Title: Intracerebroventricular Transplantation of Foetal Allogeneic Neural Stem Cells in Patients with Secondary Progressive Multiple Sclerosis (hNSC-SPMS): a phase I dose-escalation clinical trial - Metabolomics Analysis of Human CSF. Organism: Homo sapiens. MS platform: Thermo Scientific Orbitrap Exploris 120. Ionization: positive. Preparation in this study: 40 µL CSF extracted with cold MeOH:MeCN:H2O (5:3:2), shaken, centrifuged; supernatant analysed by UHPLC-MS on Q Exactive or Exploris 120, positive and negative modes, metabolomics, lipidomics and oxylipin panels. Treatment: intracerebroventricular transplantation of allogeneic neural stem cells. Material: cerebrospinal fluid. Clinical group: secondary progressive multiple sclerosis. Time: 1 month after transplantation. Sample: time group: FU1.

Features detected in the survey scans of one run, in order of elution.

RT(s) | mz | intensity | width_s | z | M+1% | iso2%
117 | 313.2373 | 1.2e5 | 2 | - | - | -
117 | 703.2144 | 1.1e5 | 6 | 1 | 44 | -
117 | 105.9537 | 1.0e5 | 17 | - | - | -
117 | 653.3725 | 7.9e4 | 1 | - | - | -
117 | 609.3459 | 6.9e4 | 1 | - | - | -
117 | 560.3644 | 6.8e4 | 1 | - | - | -
117 | 251.1251 | 6.6e4 | 6 | - | - | -
117 | 293.1359 | 6.0e4 | 7 | - | - | -
117 | 325.1623 | 5.4e4 | 4 | - | - | -
117 | 101.0963 | 5.0e4 | 4 | - | - | -
117 | 516.3380 | 4.8e4 | 1 | - | - | -
117 | 445.7866 | 7.6e5 | 1 | 2 | 50 | -
117 | 423.7735 | 7.2e5 | 1 | 2 | 45 | -
117 | 467.7997 | 7.0e5 | 1 | 2 | 43 | -
117 | 448.2644 | 4.3e5 | 1 | 2 | 40 | -
117 | 443.3089 | 3.5e5 | 1 | 2 | 49 | -
117 | 421.2958 | 2.9e5 | 1 | - | - | -
117 | 426.2824 | 2.6e5 | 1 | - | - | -
117 | 437.2733 | 2.6e5 | 1 | 2 | 53 | -
117 | 434.7956 | 2.3e5 | 1 | 2 | 43 | -
117 | 629.1955 | 2.1e5 | 11 | - | - | -
117 | 412.7825 | 2.1e5 | 1 | 2 | 46 | -
117 | 90.0085 | 1.9e5 | 4 | - | - | -
117 | 197.1172 | 9.1e4 | 2 | - | - | -
117 | 247.2268 | 8.7e4 | 1 | - | - | -
117 | 207.0991 | 8.7e4 | 2 | - | - | -
117 | 89.0598 | 7.9e4 | 1 | - | - | -
117 | 192.1747 | 7.5e4 | 3 | - | - | -
117 | 109.1014 | 7.4e4 | 3 | - | - | -
117 | 537.1498 | 6.8e4 | 15 | - | - | -
117 | 112.5196 | 6.5e4 | 1 | - | - | -
117 | 631.1926 | 6.0e4 | 12 | - | - | -
117 | 521.2936 | 5.4e4 | 1 | - | - | -
118 | 177.1274 | 5.4e5 | 1 | - | - | -
118 | 401.7604 | 4.8e5 | 1 | 2 | 37 | -
118 | 426.2512 | 4.7e5 | 1 | 2 | 43 | -
118 | 99.0139 | 3.2e5 | 5 | - | - | -
118 | 393.2471 | 2.7e5 | 1 | - | - | -
118 | 382.2250 | 2.6e5 | 1 | 2 | 45 | -
118 | 415.2603 | 2.5e5 | 1 | 2 | 47 | -
118 | 404.2692 | 2.1e5 | 1 | - | - | -
118 | 382.2561 | 1.8e5 | 1 | - | - | -
118 | 736.5061 | 1.6e5 | 1 | - | - | -
118 | 390.7694 | 1.5e5 | 1 | - | - | -
118 | 780.5321 | 1.3e5 | 1 | - | - | -
118 | 399.2826 | 9.0e4 | 1 | - | - | -
118 | 155.9935 | 6.4e4 | 6 | - | - | -
118 | 496.8027 | 6.4e4 | 1 | - | - | -
118 | 215.1279 | 5.8e4 | 2 | - | - | -
118 | 147.9774 | 5.7e4 | 3 | - | - | -
118 | 121.9663 | 4.7e5 | 16 | - | - | -
118 | 367.2091 | 4.1e5 | 1 | 1 | 20 | -
118 | 426.2181 | 3.8e5 | 21 | - | - | -
118 | 123.9645 | 2.8e5 | 16 | - | - | -
118 | 207.1591 | 2.7e5 | 1 | - | - | -
118 | 697.4349 | 2.6e5 | 1 | - | - | -
118 | 327.2166 | 2.4e5 | 1 | - | - | -
118 | 103.9555 | 2.2e5 | 16 | - | - | -
118 | 379.7472 | 1.9e5 | 1 | - | - | -
118 | 741.4613 | 1.7e5 | 1 | - | - | -
118 | 692.4798 | 1.7e5 | 1 | - | - | -
118 | 371.2339 | 1.6e5 | 1 | - | - | -
118 | 628.8995 | 1.2e5 | 1 | - | - | -
118 | 360.2117 | 8.6e4 | 1 | - | - | -
118 | 604.4089 | 7.9e4 | 1 | - | - | -
118 | 267.1201 | 6.9e4 | 4 | - | - | -
118 | 372.7395 | 6.3e4 | 1 | - | - | -
118 | 265.1410 | 6.2e4 | 4 | - | - | -
118 | 110.5219 | 6.3e5 | 16 | - | - | -
118 | 109.0226 | 4.7e5 | 15 | - | - | -
118 | 251.1617 | 3.1e5 | 1 | - | - | -
118 | 584.8733 | 2.3e5 | 1 | - | - | -
118 | 606.8865 | 1.8e5 | 1 | 2 | 49 | -
118 | 653.4085 | 1.7e5 | 1 | - | - | -
118 | 648.4536 | 1.1e5 | 1 | - | - | -
118 | 609.3642 | 1.0e5 | 1 | - | - | -
118 | 269.1386 | 9.3e4 | 7 | - | - | -
118 | 452.7761 | 8.9e4 | 1 | - | - | -
118 | 430.7629 | 8.8e4 | 1 | - | - | -
118 | 474.7893 | 7.4e4 | 1 | - | - | -
118 | 272.2301 | 7.4e4 | 12 | - | - | -
118 | 433.2410 | 6.5e4 | 2 | - | - | -
118 | 279.1565 | 4.7e4 | 6 | - | - | -
119 | 115.0731 | 6.2e5 | 2 | - | - | -
119 | 116.0704 | 4.3e5 | 2 | - | - | -
119 | 562.8600 | 2.6e5 | 1 | 2 | 54 | -
119 | 73.0468 | 2.2e5 | 2 | - | - | -
119 | 91.0575 | 1.9e5 | 1 | - | - | -
119 | 543.3249 | 1.7e5 | 1 | 2 | 80 | -
119 | 565.3379 | 1.4e5 | 1 | - | - | -
119 | 538.3694 | 1.4e5 | 1 | - | - | -
119 | 520.3400 | 1.0e5 | 2 | - | - | -
119 | 529.8560 | 9.9e4 | 1 | - | - | -
119 | 551.8692 | 8.3e4 | 1 | - | - | -
119 | 223.1302 | 7.6e4 | 2 | - | - | -
119 | 281.1358 | 5.9e4 | 6 | - | - | -
119 | 518.8339 | 4.6e5 | 1 | 2 | 41 | -
119 | 540.8471 | 3.4e5 | 1 | 2 | 52 | -
119 | 233.0784 | 3.1e5 | 1 | - | - | -
119 | 516.3561 | 2.8e5 | 1 | 2 | 39 | -
